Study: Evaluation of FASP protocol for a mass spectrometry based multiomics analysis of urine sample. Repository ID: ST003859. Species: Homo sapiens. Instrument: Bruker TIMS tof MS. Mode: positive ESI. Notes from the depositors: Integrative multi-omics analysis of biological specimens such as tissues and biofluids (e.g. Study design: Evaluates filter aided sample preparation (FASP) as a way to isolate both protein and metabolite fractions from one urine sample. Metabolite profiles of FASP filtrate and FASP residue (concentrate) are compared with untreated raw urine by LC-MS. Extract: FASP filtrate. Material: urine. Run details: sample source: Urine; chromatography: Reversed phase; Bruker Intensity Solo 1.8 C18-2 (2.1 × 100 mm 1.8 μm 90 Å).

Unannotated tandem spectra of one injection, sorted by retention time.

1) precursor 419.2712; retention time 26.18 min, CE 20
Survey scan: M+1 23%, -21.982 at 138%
<masses>58.954 142.835 193.135 201.909 227.251 243.854 322.146 324.903 379.155 388.953 412.328 419.271</masses>
<heights>8.49 8.49 8.49 48.12 8.49 8.49 8.49 25.46 8.49 8.49 8.49 100.00</heights>

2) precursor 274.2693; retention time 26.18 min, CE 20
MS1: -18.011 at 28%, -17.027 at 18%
<masses>56.989 88.950 129.964 154.979 173.091 221.278 246.261 257.031 274.273</masses>
<heights>15.26 100.00 15.26 66.11 15.26 15.26 15.26 15.26 40.67</heights>

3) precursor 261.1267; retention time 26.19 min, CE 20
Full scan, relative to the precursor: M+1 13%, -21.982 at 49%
<masses>62.005 66.964 74.084 100.086 106.939 141.956 161.068 174.139 186.965 223.772 261.124</masses>
<heights>4.61 4.61 4.61 4.61 4.61 17.94 18.97 4.61 21.53 4.61 100.00</heights>

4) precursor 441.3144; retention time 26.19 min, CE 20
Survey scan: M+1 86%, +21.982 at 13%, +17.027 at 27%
<masses>43.053 45.035 54.976 56.020 63.079 92.061 136.047 142.021 149.161 151.127 165.090 234.133 235.026 247.207 249.984 315.174 316.180 320.968 339.726 380.184 397.113</masses>
<heights>61.18 65.67 13.43 62.70 13.43 13.43 59.72 13.43 13.43 13.43 80.62 13.43 13.43 52.25 13.43 100.00 41.80 64.16 56.74 13.43 13.43</heights>

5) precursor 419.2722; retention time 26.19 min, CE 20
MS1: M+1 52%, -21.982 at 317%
<masses>86.880 102.020 107.916 132.900 182.950 184.105 195.040 209.935 211.096 219.136 258.030 265.952 280.041 288.253 289.146 291.718 413.024</masses>
<heights>19.57 19.57 19.57 100.00 19.57 19.57 19.57 86.96 19.57 19.57 76.07 19.57 19.57 47.83 19.57 19.57 19.57</heights>

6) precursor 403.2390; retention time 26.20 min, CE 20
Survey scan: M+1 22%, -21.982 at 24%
<masses>46.902 64.980 68.975 73.010 86.976 114.146 120.077 170.902 220.133 297.981 318.663 341.330 377.745 403.235</masses>
<heights>20.00 20.00 20.00 20.00 20.00 20.00 20.00 20.00 20.00 20.00 20.00 20.00 20.00 100.00</heights>

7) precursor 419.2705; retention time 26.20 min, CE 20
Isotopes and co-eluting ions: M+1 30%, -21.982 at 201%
<masses>64.993 82.943 135.936 228.029 239.243 270.901 299.049 338.970 363.024 419.271</masses>
<heights>6.67 7.41 6.67 6.67 6.67 28.88 29.64 6.67 6.67 100.00</heights>

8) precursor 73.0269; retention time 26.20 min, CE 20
<masses>45.633 46.412 56.433 67.046</masses>
<heights>100.00 100.00 100.00 100.00</heights>

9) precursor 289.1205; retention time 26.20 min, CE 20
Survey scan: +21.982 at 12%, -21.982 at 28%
<masses>40.972 59.046 68.979 88.005 119.085 128.060 167.179 186.971 200.073 205.987 207.146 280.799 289.125</masses>
<heights>100.00 14.51 56.45 14.51 77.44 54.83 14.51 67.72 14.51 64.50 14.51 14.51 41.94</heights>

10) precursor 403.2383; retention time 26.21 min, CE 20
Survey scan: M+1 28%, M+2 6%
<masses>127.995 134.005 142.059 147.854 181.209 295.223 311.222 312.289 403.236</masses>
<heights>17.65 17.65 17.65 54.88 17.65 17.65 17.65 39.21 100.00</heights>

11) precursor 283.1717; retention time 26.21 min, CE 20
<masses>41.038 43.053 45.032 73.030 95.084 112.924 166.997</masses>
<heights>10.51 15.91 100.00 14.28 14.28 7.82 11.59</heights>

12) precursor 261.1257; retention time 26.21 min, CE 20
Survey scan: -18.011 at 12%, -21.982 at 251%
<masses>57.077 72.979 73.028 110.974 130.937 163.927 194.782 233.177 234.225 238.063 249.294</masses>
<heights>84.03 18.00 100.00 50.00 18.00 18.00 18.00 18.00 18.00 18.00 18.00</heights>

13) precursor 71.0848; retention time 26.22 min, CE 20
<masses>53.937 55.932 57.353</masses>
<heights>100.00 77.44 12.67</heights>

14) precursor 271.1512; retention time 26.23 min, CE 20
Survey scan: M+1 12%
<masses>57.073 86.058 150.934 183.082 183.964 254.244</masses>
<heights>30.57 65.72 50.00 8.33 8.33 100.00</heights>

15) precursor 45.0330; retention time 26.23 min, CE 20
<masses>43.559 44.460</masses>
<heights>100.00 100.00</heights>

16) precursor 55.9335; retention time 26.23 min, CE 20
<masses>41.073 44.889 45.024 52.837 55.934</masses>
<heights>8.04 8.04 8.04 8.04 100.00</heights>

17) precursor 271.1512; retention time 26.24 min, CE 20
<masses>45.032 55.933 75.993 103.026 129.860 138.910 178.917 185.948 210.964 233.751</masses>
<heights>81.69 33.33 15.00 15.00 15.00 78.32 64.99 100.00 68.31 15.00</heights>

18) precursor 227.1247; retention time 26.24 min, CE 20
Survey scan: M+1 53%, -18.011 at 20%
<masses>53.037 53.084 55.016 57.070 92.025 99.995</masses>
<heights>100.00 16.66 16.66 53.71 16.66 16.66</heights>

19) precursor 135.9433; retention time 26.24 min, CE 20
<masses>42.594 55.397 56.773 60.724 81.405 94.298 106.955</masses>
<heights>100.00 100.00 100.00 100.00 100.00 100.00 100.00</heights>

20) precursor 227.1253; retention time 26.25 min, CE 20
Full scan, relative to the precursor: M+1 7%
<masses>100.970 120.907 167.185 190.988 200.089 201.070 203.884</masses>
<heights>18.37 18.37 18.37 18.37 71.44 18.37 100.00</heights>

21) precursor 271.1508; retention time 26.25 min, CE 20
<masses>53.038 73.063 130.974 150.934 152.931 161.182 165.092 217.009 240.084 254.247</masses>
<heights>100.00 72.51 35.16 29.66 40.65 9.89 40.65 23.07 9.89 26.37</heights>

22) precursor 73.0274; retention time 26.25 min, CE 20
<masses>44.151 46.065 55.937 68.423</masses>
<heights>20.00 20.00 100.00 20.00</heights>

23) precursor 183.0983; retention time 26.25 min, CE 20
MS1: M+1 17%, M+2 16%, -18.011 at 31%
<masses>67.015 69.046 69.941 95.127 145.113 164.056 166.980 169.895</masses>
<heights>15.26 15.26 100.00 15.26 15.26 91.50 15.26 15.26</heights>

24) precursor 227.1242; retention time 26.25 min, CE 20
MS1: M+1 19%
<masses>42.005 45.032 91.052 210.866</masses>
<heights>28.12 100.00 90.62 81.25</heights>

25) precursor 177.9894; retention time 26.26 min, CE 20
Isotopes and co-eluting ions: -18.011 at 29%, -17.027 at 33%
<masses>40.987 42.121 53.679 56.963 58.383 64.849 70.816 71.162 76.685 79.650 90.718 110.627 146.560 152.292 157.484 164.434 169.524 169.702 175.003</masses>
<heights>100.00 12.50 12.50 58.35 12.50 12.50 12.50 12.50 12.50 12.50 12.50 12.50 12.50 12.50 12.50 12.50 12.50 12.50 12.50</heights>

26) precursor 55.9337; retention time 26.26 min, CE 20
<masses>50.445 53.715</masses>
<heights>100.00 89.98</heights>

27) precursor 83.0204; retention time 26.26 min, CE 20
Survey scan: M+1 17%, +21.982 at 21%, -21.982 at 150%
<masses>43.135 56.373 58.347 72.669 72.688</masses>
<heights>100.00 100.00 100.00 100.00 100.00</heights>

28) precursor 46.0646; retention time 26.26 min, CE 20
<masses>41.483 44.251</masses>
<heights>100.00 100.00</heights>

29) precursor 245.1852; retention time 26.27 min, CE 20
<masses>66.099 87.070 98.136 106.920 187.972</masses>
<heights>24.32 24.32 24.32 100.00 56.76</heights>

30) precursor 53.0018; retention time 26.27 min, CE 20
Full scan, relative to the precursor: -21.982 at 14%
<masses>47.940 48.252 50.410</masses>
<heights>100.00 89.99 89.99</heights>

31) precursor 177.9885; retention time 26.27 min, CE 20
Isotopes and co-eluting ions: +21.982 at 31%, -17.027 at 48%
<masses>44.988 97.623 100.209 107.672 114.133 154.031 167.221 176.269</masses>
<heights>89.99 89.99 89.99 89.99 100.00 89.99 89.99 89.99</heights>

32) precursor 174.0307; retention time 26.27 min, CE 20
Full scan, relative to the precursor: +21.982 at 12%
<masses>43.983 59.975 168.923</masses>
<heights>100.00 18.36 85.69</heights>

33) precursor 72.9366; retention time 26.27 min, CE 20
<masses>62.628</masses>
<heights>100.00</heights>

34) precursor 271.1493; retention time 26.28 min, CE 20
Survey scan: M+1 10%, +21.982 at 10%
<masses>64.038 82.895 90.900 119.078 131.001 137.908 142.835 157.062 174.832 187.993 238.198 254.242</masses>
<heights>18.01 18.01 100.00 77.98 20.00 18.01 18.01 79.98 18.01 18.01 18.01 79.98</heights>

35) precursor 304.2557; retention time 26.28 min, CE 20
<masses>43.061 75.067 143.076 171.973 181.923 196.007 222.012 225.018 225.949 253.951 264.981 286.985</masses>
<heights>100.00 12.67 12.67 15.49 12.67 12.67 12.67 12.67 47.88 12.67 66.21 12.67</heights>

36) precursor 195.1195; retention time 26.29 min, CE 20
<masses>43.859 56.049 58.063 62.230 66.097 75.137 111.837 136.781 159.720 181.381</masses>
<heights>16.98 100.00 75.49 16.98 16.98 16.98 16.98 16.98 16.98 16.98</heights>

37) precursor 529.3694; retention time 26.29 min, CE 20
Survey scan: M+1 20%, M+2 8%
<masses>49.908 57.067 80.947 85.980 86.915 118.144 119.051 130.976 165.812 190.155 239.150 251.927 253.260 262.151 291.176 291.223 335.317 385.467 435.860 469.056 477.728 491.906</masses>
<heights>13.84 100.00 49.22 13.84 13.84 13.84 13.84 35.38 13.84 13.84 13.84 32.30 13.84 13.84 13.84 55.37 13.84 13.84 30.76 13.84 13.84 39.99</heights>

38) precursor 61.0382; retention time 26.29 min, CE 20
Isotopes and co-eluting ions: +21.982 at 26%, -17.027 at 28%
<masses>42.444 43.983 52.072 55.801 56.410 58.424</masses>
<heights>25.00 100.00 25.00 25.00 25.00 25.00</heights>

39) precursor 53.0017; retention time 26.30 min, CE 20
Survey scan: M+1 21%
<masses>51.673</masses>
<heights>100.00</heights>

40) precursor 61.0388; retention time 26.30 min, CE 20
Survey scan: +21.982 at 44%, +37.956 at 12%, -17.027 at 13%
<masses>43.969 45.440</masses>
<heights>100.00 100.00</heights>

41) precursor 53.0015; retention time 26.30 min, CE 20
<masses>45.024</masses>
<heights>100.00</heights>

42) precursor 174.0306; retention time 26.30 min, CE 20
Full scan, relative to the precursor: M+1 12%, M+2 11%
<masses>55.935 71.957 86.988 106.989 169.197</masses>
<heights>81.15 16.98 16.98 100.00 16.98</heights>

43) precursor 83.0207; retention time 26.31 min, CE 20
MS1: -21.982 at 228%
<masses>44.494 56.421 61.619 76.519</masses>
<heights>60.01 60.01 60.01 100.00</heights>

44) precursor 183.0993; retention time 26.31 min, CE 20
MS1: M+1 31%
<masses>73.414 74.956 79.317 83.638 90.419 93.278 109.256 118.074 130.649 155.282</masses>
<heights>100.00 100.00 100.00 100.00 100.00 100.00 100.00 100.00 100.00 100.00</heights>

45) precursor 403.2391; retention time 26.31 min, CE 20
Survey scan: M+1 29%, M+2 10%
<masses>69.014 136.856 281.221 291.782 347.824 363.827 369.951 403.242</masses>
<heights>13.05 13.05 13.05 13.05 13.05 13.05 13.05 100.00</heights>

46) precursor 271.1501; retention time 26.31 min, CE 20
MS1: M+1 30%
<masses>41.948 45.033 55.932 56.945 57.067 69.078 184.032 231.742 237.796</masses>
<heights>16.66 40.75 48.14 87.06 100.00 40.75 16.66 16.66 16.66</heights>

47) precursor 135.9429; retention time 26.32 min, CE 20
<masses>50.550 55.932 62.275 64.664 67.212 67.477 69.464 86.038 94.168 105.843</masses>
<heights>25.71 100.00 25.71 25.71 25.71 25.71 25.71 25.71 25.71 25.71</heights>

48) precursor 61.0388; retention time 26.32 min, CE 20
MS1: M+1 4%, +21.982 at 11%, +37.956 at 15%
<masses>41.745 51.572 53.718 54.554 58.952</masses>
<heights>100.00 100.00 100.00 100.00 100.00</heights>

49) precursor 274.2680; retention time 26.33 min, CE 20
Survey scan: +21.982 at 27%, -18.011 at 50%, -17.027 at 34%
<masses>55.933 94.922 132.915 255.262 260.264 266.880 268.053 274.271</masses>
<heights>16.24 7.69 7.69 31.62 7.69 7.69 7.69 100.00</heights>

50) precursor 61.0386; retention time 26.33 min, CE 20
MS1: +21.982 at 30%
<masses>43.955 47.046</masses>
<heights>100.00 21.42</heights>

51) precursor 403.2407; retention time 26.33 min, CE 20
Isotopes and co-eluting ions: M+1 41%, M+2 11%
<masses>42.997 93.081 248.000 254.014 263.958 284.159 296.873 347.127 358.195 397.132 403.239</masses>
<heights>8.04 8.04 8.04 40.19 49.10 8.04 8.04 8.04 8.04 8.04 100.00</heights>

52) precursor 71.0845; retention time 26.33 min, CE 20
<masses>52.428 55.934 56.631 62.062 68.032 68.563</masses>
<heights>16.66 100.00 16.66 16.66 16.66 16.66</heights>

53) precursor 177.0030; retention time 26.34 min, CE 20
<masses>46.050 58.952 62.241 78.532 83.018 84.875 88.423 95.626 106.955 142.719 161.955</masses>
<heights>30.00 100.00 30.00 30.00 30.00 30.00 30.00 30.00 30.00 30.00 30.00</heights>

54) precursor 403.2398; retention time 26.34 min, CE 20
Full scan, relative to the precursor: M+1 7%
<masses>121.946 134.179 140.989 148.983 159.844 185.053 193.022 211.092 231.111 242.056 290.061 299.879 302.729 375.714 392.834 403.241</masses>
<heights>14.93 13.43 13.43 55.22 13.43 13.43 13.43 13.43 13.43 13.43 13.43 43.29 13.43 13.43 13.43 100.00</heights>

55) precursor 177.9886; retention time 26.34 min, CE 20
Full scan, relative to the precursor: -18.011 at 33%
<masses>45.034 70.950 71.515 72.527 93.372 105.481</masses>
<heights>100.00 17.65 17.65 17.65 17.65 17.65</heights>

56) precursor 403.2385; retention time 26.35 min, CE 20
<masses>74.065 115.965 157.863 168.180 186.999 222.270 232.285 383.101 403.238</masses>
<heights>25.00 63.92 25.00 25.00 25.00 25.00 25.00 25.00 100.00</heights>

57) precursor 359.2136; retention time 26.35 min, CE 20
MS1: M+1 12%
<masses>48.051 57.070 119.968 132.915 137.123 188.011 253.888 301.068 314.251</masses>
<heights>21.42 100.00 21.42 21.42 21.42 21.42 64.31 90.48 21.42</heights>

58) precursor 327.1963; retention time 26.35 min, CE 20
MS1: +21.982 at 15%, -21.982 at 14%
<masses>45.033 91.908 152.176 183.910 206.990 234.896 238.249 263.135 284.218 306.086 311.849</masses>
<heights>100.00 5.73 5.73 22.29 18.47 5.73 23.57 5.73 5.73 5.73 5.73</heights>

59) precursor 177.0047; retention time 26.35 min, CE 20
<masses>55.934 56.941 62.809 94.395 97.011 104.203 140.597 146.647 155.032</masses>
<heights>72.90 100.00 18.75 18.75 45.83 18.75 18.75 18.75 18.75</heights>

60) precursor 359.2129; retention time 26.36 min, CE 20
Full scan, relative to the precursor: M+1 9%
<masses>45.032 142.932 157.863 162.137 206.906 255.942 284.244 301.071 359.213</masses>
<heights>100.00 63.53 9.38 9.38 53.12 59.38 9.38 43.75 30.20</heights>

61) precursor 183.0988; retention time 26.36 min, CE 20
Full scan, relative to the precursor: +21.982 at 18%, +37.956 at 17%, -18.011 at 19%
<masses>48.806 59.078 60.588 72.705 110.574 116.401 167.315 168.099 171.984 175.252 176.453</masses>
<heights>89.99 100.00 89.99 89.99 89.99 89.99 89.99 89.99 89.99 89.99 89.99</heights>

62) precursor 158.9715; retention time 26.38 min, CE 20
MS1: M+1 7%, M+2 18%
<masses>54.720 54.937 55.934 57.534 68.805 142.520 155.961</masses>
<heights>16.08 100.00 73.19 19.64 16.08 16.08 16.08</heights>

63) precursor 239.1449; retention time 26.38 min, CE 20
<masses>41.038 45.033 45.088 55.931 115.985</masses>
<heights>17.14 100.00 4.57 10.00 14.00</heights>
